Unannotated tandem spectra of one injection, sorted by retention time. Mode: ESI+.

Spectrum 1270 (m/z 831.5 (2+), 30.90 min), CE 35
MZ = [361.4,696.0,699.1,708.9,709.7,717.0,718.1,719.2,752.4,759.2,767.7,777.6,778.9,785.7,787.0,787.9,788.7,795.7,799.5,800.6,801.3,802.2,804.4,807.9,808.9,809.5,810.3,811.4,813.6,814.4,815.3,816.3,822.7,823.6,1301.7,1487.9]
int = [100,82,107,112,88,169,829,178,98,80,121,86,92,238,201,169,95,341,121,85,291,139,154,107,188,428,834,223,999,581,83,146,460,91,113,79]

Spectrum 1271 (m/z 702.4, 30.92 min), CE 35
MZ = [213.1,361.3,571.6,587.8,589.1,639.2,642.1,642.9,644.3,647.6,648.4,654.0,655.7,656.7,657.6,658.6,659.6,663.9,665.9,666.7,667.5,670.0,672.0,673.1,674.4,679.0,680.0,681.8,683.2,683.9,684.7,685.4,686.4,692.1,692.9,693.7]
int = [73,273,76,372,85,112,64,100,62,62,90,87,143,75,91,105,67,118,216,100,58,88,66,81,85,63,130,95,222,999,867,412,58,94,88,75]

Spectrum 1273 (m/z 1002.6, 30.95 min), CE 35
MZ = [584.1,610.2,625.1,626.2,628.5,683.4,701.2,729.5,738.4,739.3,746.5,764.2,765.4,767.2,782.3,783.5,796.3,800.4,814.5,837.7,868.5,877.4,878.6,885.4,895.4,896.4,913.4,957.6,958.6,965.9,966.7,971.6,982.9,983.8,984.6,985.6]
int = [68,46,38,41,48,66,84,73,70,58,37,154,40,56,321,63,196,423,202,54,59,348,52,59,643,72,892,188,133,60,121,40,49,631,999,282]

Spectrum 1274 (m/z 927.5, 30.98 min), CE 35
MZ = [293.0,342.1,359.2,406.1,440.1,488.3,551.0,568.6,569.3,634.4,682.3,753.0,812.7,820.5,854.9,867.6,873.5,880.7,881.6,883.0,883.9,885.6,891.1,892.5,894.3,895.0,896.1,897.2,898.2,904.8,905.7,906.9,907.6,908.8,909.5,910.6]
int = [146,89,260,173,162,101,102,96,155,153,116,87,219,108,133,89,123,100,134,232,92,102,282,192,105,105,197,141,139,113,164,101,88,919,714,999]

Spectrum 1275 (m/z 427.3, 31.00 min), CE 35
MZ = [366.6,367.3,383.1,384.1,391.1,399.1,408.8,409.4,410.3]
int = [23,94,42,21,25,30,244,999,48]

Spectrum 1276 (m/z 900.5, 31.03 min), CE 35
MZ = [361.2,540.2,783.6,784.8,785.7,786.6,806.7,810.0,827.0,836.1,838.9,840.2,846.5,851.3,852.2,853.4,854.3,856.4,857.3,859.5,864.0,864.6,865.5,868.7,869.5,870.3,871.1,872.8,877.9,879.2,881.0,881.9,882.6,883.5,885.9,889.4]
int = [83,78,72,108,141,65,54,53,76,95,127,83,87,111,53,53,100,354,60,57,135,128,57,63,57,55,72,160,85,142,103,743,999,241,59,62]

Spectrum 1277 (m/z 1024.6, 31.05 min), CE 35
MZ = [668.3,695.4,723.3,751.7,794.5,822.3,840.7,863.6,877.7,878.5,891.4,895.6,896.6,907.6,909.6,935.4,936.0,953.0,953.6,962.1,962.7,963.5,966.3,979.9,980.7,988.2,989.0,989.6,992.0,994.7,997.5,1002.1,1004.9,1005.9,1006.7,1007.5]
int = [34,33,90,39,92,89,53,47,83,116,38,154,33,272,106,81,39,53,587,73,70,40,51,147,429,152,74,63,34,69,40,46,131,585,999,190]

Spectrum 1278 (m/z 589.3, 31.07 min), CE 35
MZ = [174.9,229.0,245.1,326.0,343.2,344.2,361.3,474.9,476.0,483.3,493.3,495.0,496.1,500.2,528.4,529.2,542.9,544.3,545.1,546.2,552.1,553.0,553.7,554.3,555.3,558.5,559.5,567.0,569.0,570.7,571.4,572.4,574.8,578.9,580.0,581.0]
int = [71,75,54,61,91,127,624,158,64,69,71,115,100,61,55,56,98,122,102,138,75,273,55,138,83,78,142,122,132,832,999,306,66,65,114,60]

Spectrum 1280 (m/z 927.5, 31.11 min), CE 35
MZ = [359.3,395.4,406.3,519.4,541.1,569.4,634.3,637.3,651.3,811.0,812.5,813.5,836.9,853.8,856.7,867.4,872.7,879.8,880.9,883.1,885.6,888.9,890.6,891.6,892.5,894.8,899.4,900.4,904.4,905.4,908.3,908.9,909.6,910.5,912.9,915.3]
int = [194,85,179,88,105,201,102,145,127,75,323,130,105,85,90,78,77,87,285,244,86,96,325,107,259,90,85,116,153,100,331,601,772,999,87,121]

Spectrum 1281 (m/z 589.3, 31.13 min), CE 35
MZ = [175.0,229.1,245.2,342.8,344.1,361.3,371.2,475.1,483.2,484.3,494.8,495.9,511.8,517.2,518.5,527.2,531.0,535.0,537.4,543.2,544.2,545.1,551.2,553.0,554.1,555.2,559.2,561.2,567.0,568.4,569.1,570.7,571.4,572.5,574.6,579.7]
int = [59,76,58,53,108,724,56,128,52,52,102,64,46,47,55,65,84,49,46,77,56,71,59,321,216,66,96,84,63,96,191,898,999,349,54,157]

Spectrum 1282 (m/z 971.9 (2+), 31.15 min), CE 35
MZ = [607.3,713.1,731.4,749.2,757.6,767.3,768.5,777.1,786.1,814.5,827.6,836.8,854.5,857.7,906.0,909.7,911.4,912.4,914.5,926.2,927.4,928.5,936.0,942.2,945.2,953.8,954.5,955.6,998.4,999.4,1111.6,1212.6,1213.6,1359.9,1513.7,1570.7]
int = [113,131,189,106,704,193,129,181,717,128,258,999,183,130,123,116,632,205,137,120,234,152,164,122,273,846,640,135,778,190,307,554,180,103,133,119]

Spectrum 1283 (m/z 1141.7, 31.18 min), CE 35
MZ = [483.4,570.2,596.6,613.4,670.6,712.2,769.4,822.5,826.2,839.9,840.6,912.0,925.6,926.5,935.9,937.0,953.5,1010.7,1027.1,1050.3,1058.7,1074.2,1076.8,1087.4,1105.2,1109.9,1111.3,1112.9,1114.1,1116.3,1119.2,1121.3,1123.2,1123.9,1124.9,1126.7]
int = [49,47,46,53,41,49,127,84,58,56,207,50,52,50,186,49,999,257,56,70,52,49,51,94,159,66,71,55,110,42,96,45,408,310,102,53]

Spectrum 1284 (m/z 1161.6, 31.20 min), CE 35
MZ = [503.4,526.3,762.3,811.6,904.5,940.5,945.0,959.6,1004.6,1025.6,1032.7,1033.6,1040.6,1046.8,1049.1,1052.6,1071.3,1076.3,1081.6,1097.5,1099.1,1099.8,1103.4,1105.6,1107.4,1114.3,1115.3,1120.1,1123.8,1124.9,1125.9,1138.9,1140.6,1143.2,1143.8,1144.6]
int = [70,63,58,67,108,71,68,78,52,54,68,83,53,144,59,67,56,88,57,54,134,60,56,53,94,183,59,63,148,71,142,54,97,999,259,971]

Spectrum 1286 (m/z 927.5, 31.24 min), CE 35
MZ = [293.3,359.3,406.2,541.4,569.3,616.4,634.4,725.0,764.3,791.2,812.4,813.2,827.6,854.4,855.2,867.3,872.4,874.5,880.7,882.7,884.7,887.4,890.9,891.8,892.6,893.8,895.8,896.9,899.4,900.4,903.0,905.5,906.5,908.4,909.4,910.5]
int = [117,166,66,79,117,68,99,82,73,76,193,69,70,70,115,97,70,86,106,120,71,129,93,103,83,107,81,124,114,67,88,115,84,281,999,684]

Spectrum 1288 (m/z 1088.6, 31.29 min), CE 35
MZ = [692.5,811.7,883.4,916.9,954.8,972.6,973.8,995.3,1000.9,1008.8,1011.8,1016.3,1024.0,1024.9,1026.5,1027.5,1035.3,1039.0,1040.6,1042.4,1043.6,1044.6,1050.3,1051.9,1052.7,1057.1,1058.2,1058.8,1060.9,1064.3,1066.3,1067.4,1068.7,1069.9,1070.7,1071.6]
int = [114,72,81,101,82,180,138,61,61,89,108,107,72,133,143,81,83,140,129,279,238,483,173,350,72,102,63,108,222,74,66,84,357,999,981,163]

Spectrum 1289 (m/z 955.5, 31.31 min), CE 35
MZ = [724.9,784.5,804.2,818.8,825.3,829.4,840.7,841.5,848.6,861.5,875.3,883.4,894.5,895.4,896.7,901.1,907.4,909.7,911.6,912.8,915.2,917.0,918.7,919.5,920.4,922.4,923.2,924.5,925.3,926.8,927.7,934.9,935.9,936.8,937.6,938.7]
int = [72,90,95,109,76,71,109,116,80,89,82,88,164,114,114,272,122,141,157,192,114,73,161,264,111,107,79,92,233,142,376,214,252,724,999,287]

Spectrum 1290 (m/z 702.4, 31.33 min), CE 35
MZ = [361.2,566.8,587.8,589.0,607.9,608.9,622.2,629.0,629.9,638.5,641.5,642.7,646.1,655.9,657.7,658.7,659.8,660.6,663.9,665.7,666.6,667.5,669.4,670.3,672.5,673.6,674.5,680.4,681.9,683.2,684.0,684.8,685.6,687.1,691.9,693.0]
int = [104,50,165,50,69,86,41,58,40,83,42,119,39,90,110,41,59,49,49,260,94,66,48,58,113,61,69,48,104,136,999,426,162,50,43,116]

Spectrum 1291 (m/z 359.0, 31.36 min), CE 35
MZ = [129.1,130.1,147.1,175.1,213.1,226.1,229.0,230.0,245.0,253.1,263.0,265.0,269.1,270.0,271.1,274.0,279.1,287.4,299.1,302.0,313.2,314.2,315.1,317.0,317.9,322.9,323.9,326.9,330.1,331.1,338.4,339.3,340.4,341.1,342.1,359.0]
int = [32,31,45,59,27,29,30,25,32,39,31,25,33,30,36,48,23,47,24,27,51,25,66,28,51,86,61,25,107,72,25,77,392,999,144,52]

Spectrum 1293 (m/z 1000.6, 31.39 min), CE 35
MZ = [488.3,496.4,608.9,625.2,627.5,708.5,737.3,738.2,755.2,836.6,854.6,872.6,885.9,938.5,953.6,956.2,963.7,964.4,965.7,981.2,982.5,983.6]
int = [28,35,34,58,34,28,54,50,27,71,34,21,29,21,21,28,33,24,25,45,501,999]

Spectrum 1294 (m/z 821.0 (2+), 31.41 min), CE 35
MZ = [325.3,649.8,684.8,689.7,698.3,706.9,707.6,726.7,747.9,756.8,761.6,774.3,775.1,776.7,777.4,782.4,784.9,789.5,790.5,798.5,799.2,800.2,801.0,802.0,802.9,803.6,804.3,805.6,900.6,901.6,1001.7,1088.5,1089.6,1187.8,1188.7,1412.9]
int = [101,70,83,134,105,933,601,84,84,253,72,89,82,89,68,69,129,75,131,111,161,87,75,258,999,202,107,94,505,154,114,406,171,262,148,119]

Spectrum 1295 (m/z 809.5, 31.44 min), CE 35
MZ = [326.2,369.2,441.3,567.4,580.4,595.4,597.4,666.5,672.8,676.4,677.5,678.5,693.5,694.6,695.9,696.6,710.5,711.5,721.6,737.5,745.2,762.9,764.1,764.9,765.6,771.0,772.9,773.8,777.4,781.4,787.4,788.7,789.8,790.8,791.6,792.4]
int = [59,291,179,66,237,585,56,91,49,62,81,76,63,352,80,60,277,290,87,999,57,111,78,92,62,69,118,62,48,271,72,66,95,427,395,280]

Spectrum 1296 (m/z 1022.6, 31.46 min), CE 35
MZ = [664.5,777.7,850.6,876.6,877.6,892.4,894.4,895.1,907.9,924.6,928.2,942.4,948.1,949.5,950.6,958.5,960.0,961.9,962.9,964.3,969.4,974.5,976.2,977.2,977.9,978.6,979.7,986.1,987.1,995.6,1000.3,1001.5,1002.3,1003.8,1004.6,1005.6]
int = [45,40,40,254,217,47,418,58,100,79,42,172,49,60,42,45,75,62,51,58,95,66,80,50,77,108,53,102,80,63,161,130,64,381,793,999]

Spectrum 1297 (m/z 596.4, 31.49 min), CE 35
MZ = [227.2,254.1,255.1,341.3,351.3,352.2,353.3,365.3,366.2,369.3,370.2,378.0,424.3,459.7,466.3,467.4,482.0,499.6,501.8,502.8,525.2,536.5,550.2,551.4,552.3,553.2,554.8,559.6,560.6,567.4,568.4,576.0,578.1,579.2,580.4,587.0]
int = [70,89,64,99,51,66,46,111,179,864,190,60,47,49,711,200,108,55,46,77,50,71,99,177,89,101,55,119,144,968,449,51,999,228,47,145]

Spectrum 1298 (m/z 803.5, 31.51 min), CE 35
MZ = [361.2,652.2,667.0,674.7,680.9,688.9,689.8,696.8,714.7,715.7,723.5,732.3,739.4,743.9,746.3,749.8,756.7,758.1,759.4,760.1,762.2,764.1,766.7,767.6,771.7,773.2,775.4,780.7,783.1,784.4,785.0,785.7,786.5,787.4,788.6,794.1]
int = [149,91,126,87,95,403,97,160,86,87,82,96,117,78,85,100,96,183,549,144,94,98,394,113,84,208,80,94,133,436,999,652,286,168,87,114]

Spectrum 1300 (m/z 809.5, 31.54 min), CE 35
MZ = [326.2,341.3,366.1,369.2,441.3,466.3,484.3,554.4,566.6,567.5,580.2,583.4,595.4,597.3,653.5,666.6,677.4,678.7,693.6,694.5,696.2,710.4,711.5,721.6,737.5,749.6,762.9,764.1,764.9,765.7,772.9,774.6,781.5,790.6,791.3,792.4]
int = [42,38,41,358,177,36,35,41,34,88,209,36,436,66,34,59,49,53,93,218,119,245,342,52,999,50,33,100,66,57,64,36,208,110,205,219]

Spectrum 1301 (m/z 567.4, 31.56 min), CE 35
MZ = [185.0,195.2,213.1,237.1,239.1,254.2,269.2,335.2,338.3,341.3,351.5,352.4,355.2,364.2,369.2,421.6,431.1,436.3,449.2,453.3,454.3,466.3,472.9,507.3,522.1,523.2,524.1,525.7,530.0,531.0,532.2,547.1,548.3,549.2,550.2,558.2]
int = [50,60,73,160,54,131,82,60,166,132,114,203,111,134,999,50,79,76,109,275,73,136,87,63,51,116,80,83,71,161,145,71,138,970,445,135]

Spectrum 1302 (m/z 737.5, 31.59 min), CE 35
MZ = [366.1,369.3,395.3,482.5,578.3,595.4,598.4,604.5,609.3,621.4,622.9,624.0,642.6,649.9,665.9,666.5,676.9,677.6,690.8,691.7,693.1,694.5,699.0,700.5,701.2,704.5,707.1,709.0,709.9,716.8,717.5,718.6,719.4,720.4,722.1,728.2]
int = [40,135,142,59,43,866,60,51,44,120,180,42,43,44,49,149,48,193,57,64,81,999,44,112,49,41,53,48,49,77,49,307,481,112,50,51]

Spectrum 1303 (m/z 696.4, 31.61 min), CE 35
MZ = [227.1,239.2,256.2,354.2,441.3,469.3,482.3,553.3,565.4,579.4,580.5,581.5,582.4,595.5,596.5,597.4,598.4,601.6,624.0,624.6,636.9,649.9,651.3,652.3,653.4,659.9,665.2,666.4,667.6,668.5,674.1,676.9,677.6,678.4,679.4,687.0]
int = [90,368,260,82,382,79,386,162,78,80,190,322,183,191,476,509,250,85,145,595,117,100,188,150,82,280,96,114,204,380,93,202,626,999,332,86]

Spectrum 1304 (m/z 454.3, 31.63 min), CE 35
MZ = [138.2,197.1,199.0,239.1,254.2,256.2,282.2,319.3,323.4,336.3,338.2,339.2,340.3,353.2,359.8,360.5,361.2,365.4,374.0,383.3,398.2,408.4,409.1,409.9,411.0,412.4,413.1,417.6,418.2,419.4,426.1,435.5,436.2,437.1,444.5,454.0]
int = [53,70,119,999,59,513,36,60,55,86,47,72,112,41,60,36,35,81,48,294,50,44,39,115,79,45,47,59,177,103,84,231,922,500,39,99]

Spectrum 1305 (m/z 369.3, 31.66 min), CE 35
MZ = [112.1,115.1,157.1,178.1,185.2,196.9,213.2,237.1,239.1,240.3,253.3,254.2,274.9,281.1,283.2,284.3,297.2,298.0,307.2,308.3,311.0,323.1,324.1,325.3,326.2,327.2,327.9,332.7,333.4,334.2,341.2,342.1,349.0,351.0,352.1,369.0]
int = [40,30,118,49,34,31,44,33,84,27,28,26,33,81,44,45,25,41,36,29,36,56,39,114,57,31,47,36,35,43,350,27,35,999,190,66]

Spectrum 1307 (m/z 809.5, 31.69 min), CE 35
MZ = [326.2,369.2,441.2,554.2,567.5,580.2,595.4,597.4,666.5,676.4,678.4,693.4,694.5,695.1,696.5,710.5,711.5,721.4,737.5,748.9,762.8,764.4,765.5,772.8,773.6,778.9,779.9,781.6,786.9,788.9,790.1,791.0,791.7,792.5,793.9,799.6]
int = [61,379,312,64,76,209,521,64,105,72,67,130,275,141,103,259,380,84,999,85,93,193,156,103,66,121,60,285,61,115,136,490,170,247,54,68]

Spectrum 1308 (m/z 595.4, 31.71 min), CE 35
MZ = [341.3,352.4,365.3,366.2,369.3,449.1,458.9,466.4,481.0,482.0,498.6,501.0,501.9,512.1,522.9,535.5,549.5,550.5,551.5,552.3,553.3,558.3,559.0,560.1,564.8,567.4,573.5,575.1,576.5,577.1,577.9,578.5,579.6,585.6,586.4,595.7]
int = [86,55,131,95,602,88,80,649,105,68,79,104,71,57,59,78,87,111,163,94,61,53,253,116,64,999,60,109,260,862,249,245,83,163,94,55]

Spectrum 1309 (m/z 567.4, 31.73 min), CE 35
MZ = [254.1,269.2,338.3,341.3,352.2,355.2,364.3,369.3,431.1,436.5,449.4,452.7,453.4,454.2,466.2,472.9,473.8,487.1,509.1,521.2,522.4,523.5,530.5,531.2,532.1,537.4,540.2,547.0,548.8,549.6,550.5,551.8,552.6,556.9,557.8,558.6]
int = [109,83,141,87,116,53,102,551,51,58,72,103,110,58,80,150,70,68,85,92,57,142,89,83,187,67,57,98,999,611,225,55,66,55,93,95]

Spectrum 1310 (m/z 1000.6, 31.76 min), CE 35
MZ = [488.5,625.3,626.2,627.1,738.4,739.5,756.6,764.5,782.5,795.9,800.4,803.4,837.6,873.7,877.5,887.3,895.5,913.3,918.5,929.2,937.6,939.6,940.6,941.9,957.6,958.6,965.4,966.4,969.9,971.1,972.3,974.7,975.3,983.7,984.6,985.6]
int = [45,43,47,32,56,64,59,38,60,50,86,70,75,36,39,69,89,207,42,41,36,155,72,37,784,352,89,119,38,62,34,35,48,689,999,318]

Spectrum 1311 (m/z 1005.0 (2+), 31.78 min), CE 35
MZ = [745.5,761.5,768.7,808.8,809.9,818.1,825.1,826.8,860.4,861.1,874.5,883.5,897.7,925.2,933.9,960.6,968.3,972.6,974.5,983.5,984.7,986.0,986.7,987.5,991.1,1246.8,1489.7,1618.8,1623.7,1652.6,1737.5,1747.6,1748.7,1765.3,1765.9,1766.9]
int = [54,59,44,44,47,141,56,52,74,75,103,88,40,53,91,102,42,61,47,51,45,55,280,161,67,48,104,40,45,86,45,103,115,307,999,286]

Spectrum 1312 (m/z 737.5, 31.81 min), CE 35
MZ = [369.2,395.3,465.1,567.2,593.2,595.4,601.0,621.3,622.2,623.0,643.8,666.5,676.4,677.4,690.8,692.8,693.9,694.7,695.9,697.2,698.7,701.0,701.8,704.9,706.2,707.3,709.3,713.2,715.1,715.8,717.1,718.3,719.0,720.0,722.4,727.8]
int = [125,141,93,86,86,916,148,120,109,177,151,153,116,251,153,169,275,938,129,82,97,292,126,81,166,101,198,113,115,92,235,202,999,517,79,205]

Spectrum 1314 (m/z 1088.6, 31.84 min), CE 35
MZ = [361.2,437.1,447.1,464.1,482.1,522.3,540.4,563.3,564.3,581.4,589.5,639.3,674.4,692.4,693.4,702.5,710.5,791.4,803.5,883.6,900.6,983.7,1000.5,1014.6,1026.5,1027.8,1040.1,1040.7,1044.6,1052.5,1053.6,1058.6,1068.6,1070.1,1070.7,1071.7]
int = [95,28,28,75,34,35,50,78,53,52,24,55,33,114,28,39,37,50,35,37,105,32,50,38,85,27,39,122,999,156,45,191,117,257,927,123]

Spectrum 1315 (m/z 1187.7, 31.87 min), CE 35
MZ = [361.2,411.3,446.3,464.2,465.2,540.3,563.4,564.4,581.2,639.4,662.5,692.4,693.4,702.5,710.4,791.4,809.4,882.6,883.7,900.5,957.6,983.8,1001.7,1099.6,1107.7,1125.4,1126.0,1139.5,1143.6,1145.5,1151.6,1157.8,1165.3,1169.0,1169.7,1170.7]
int = [64,25,24,55,30,45,103,53,35,48,33,66,27,52,25,31,37,51,32,137,34,37,33,54,37,67,54,44,968,30,105,158,36,126,999,90]

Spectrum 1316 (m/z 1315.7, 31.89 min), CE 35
MZ = [1253.7,1254.8,1271.7,1279.6,1280.7,1297.0,1297.8,1298.8]
int = [31,42,35,39,87,44,588,999]

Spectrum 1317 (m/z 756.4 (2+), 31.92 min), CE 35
MZ = [226.1,325.1,396.3,424.3,490.3,576.2,589.4,594.4,612.3,641.7,649.4,650.2,689.1,698.4,707.1,709.9,711.8,719.7,725.6,734.4,737.2,737.8,738.6,740.7,747.1,900.6,901.5,1001.6,1002.6,1052.7,1070.7,1088.7,1089.8,1187.7,1188.8,1315.7]
int = [90,168,66,177,158,60,73,122,90,70,274,78,68,92,695,49,53,70,56,72,58,162,633,62,52,999,183,409,85,129,49,993,231,436,70,144]

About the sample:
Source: Homo sapiens
MS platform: Thermo LTQ XL
Method: gel loaded with 175ug_Peptide
Material: sweat
Fraction: gel slice 1
Treatment: exercise on treadmill
Sample: chromatography: Reversed phase; Easy-Spray PepMap 50µm x 150µm, 100Å, 2µm
Study: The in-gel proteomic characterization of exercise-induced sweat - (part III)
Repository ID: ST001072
